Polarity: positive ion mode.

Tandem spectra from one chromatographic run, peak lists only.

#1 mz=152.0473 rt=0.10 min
strong (>30%): 59.073 152.047
medium (5-30%): 58.066 128.019
weak (<5%): 70.942 84.960 100.025 105.003 106.049 111.968 113.964 118.035 129.021 129.979

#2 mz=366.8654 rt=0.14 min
strong (>30%): 90.977
medium (5-30%): 220.936 244.751 315.887

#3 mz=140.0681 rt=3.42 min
strong (>30%): 56.965 74.097 140.068
medium (5-30%): 114.089 116.965 116.972
weak (<5%): 97.992 98.984 111.968 116.002

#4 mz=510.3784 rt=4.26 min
strong (>30%): 102.091 510.379
medium (5-30%): 120.102
weak (<5%): 140.068

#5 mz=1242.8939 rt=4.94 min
strong (>30%): 355.264 373.274
medium (5-30%): 337.252 356.267 374.277 426.322
weak (<5%): 86.097 213.164 245.154 319.242 391.285

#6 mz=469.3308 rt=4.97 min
strong (>30%): 355.264
medium (5-30%): 62.061 213.165 245.154 337.252 356.267 373.274 374.278
weak (<5%): 61.040 159.117 199.148 209.132 227.143 227.179 261.185 319.243

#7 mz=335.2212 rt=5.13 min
strong (>30%): 133.065 171.117 185.097 189.127 199.112 217.123 281.190 299.200 317.210 335.220
medium (5-30%): 55.055 67.055 81.070 91.054 95.086 105.070 109.101 121.065 129.070 131.086 135.081 143.086 145.065 145.101 147.081 157.101 159.081 169.102 171.080 173.096 183.117 187.112 197.097 203.144 215.144 271.205

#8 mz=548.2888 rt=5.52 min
strong (>30%): 507.263 525.274
medium (5-30%): 443.246 461.259 489.253 526.275
weak (<5%): 60.045 84.960 462.260 508.264 548.291

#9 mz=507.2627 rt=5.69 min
strong (>30%): 411.220 429.231 507.263
medium (5-30%): 184.074 256.216 393.209 447.243 490.511
weak (<5%): 58.958 87.099 113.058

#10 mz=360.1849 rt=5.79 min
strong (>30%): 301.147 319.158 337.169
medium (5-30%): 320.162
weak (<5%): 342.175

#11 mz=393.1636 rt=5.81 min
strong (>30%): 325.175
medium (5-30%): 62.982 149.023 150.027 307.164
weak (<5%): 64.978 80.016 90.977 174.198 289.681 326.181

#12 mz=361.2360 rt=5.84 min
strong (>30%): 319.157 361.235
medium (5-30%): 301.148 302.150 320.161 337.168
weak (<5%): 90.977 94.129 120.106 166.928 338.173

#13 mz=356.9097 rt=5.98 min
strong (>30%): 90.977 220.935
medium (5-30%): 288.921

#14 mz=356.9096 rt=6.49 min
strong (>30%): 90.977 220.935
medium (5-30%): 288.922

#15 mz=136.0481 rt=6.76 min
strong (>30%): 71.029 83.038 136.049
medium (5-30%): 64.009 72.028 80.035 90.018 109.076 126.956 129.976

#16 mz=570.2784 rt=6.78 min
strong (>30%): 465.236 483.247
medium (5-30%): 124.938 375.170 465.176
weak (<5%): 142.948

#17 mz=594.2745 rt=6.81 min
strong (>30%): 167.980 465.236 526.289
medium (5-30%): 112.030 112.884 124.938 232.913 364.145 432.522 466.237 531.893

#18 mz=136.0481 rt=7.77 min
strong (>30%): 136.048
medium (5-30%): 91.054 95.061 112.884 119.061

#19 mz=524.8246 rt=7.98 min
strong (>30%): 184.889 252.876 320.864
medium (5-30%): 64.901 90.977 127.041 463.871

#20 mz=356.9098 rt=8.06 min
strong (>30%): 90.977 220.935
medium (5-30%): 56.225 112.190 148.240 288.922

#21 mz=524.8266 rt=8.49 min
strong (>30%): 184.889 252.876 320.863
medium (5-30%): 489.469
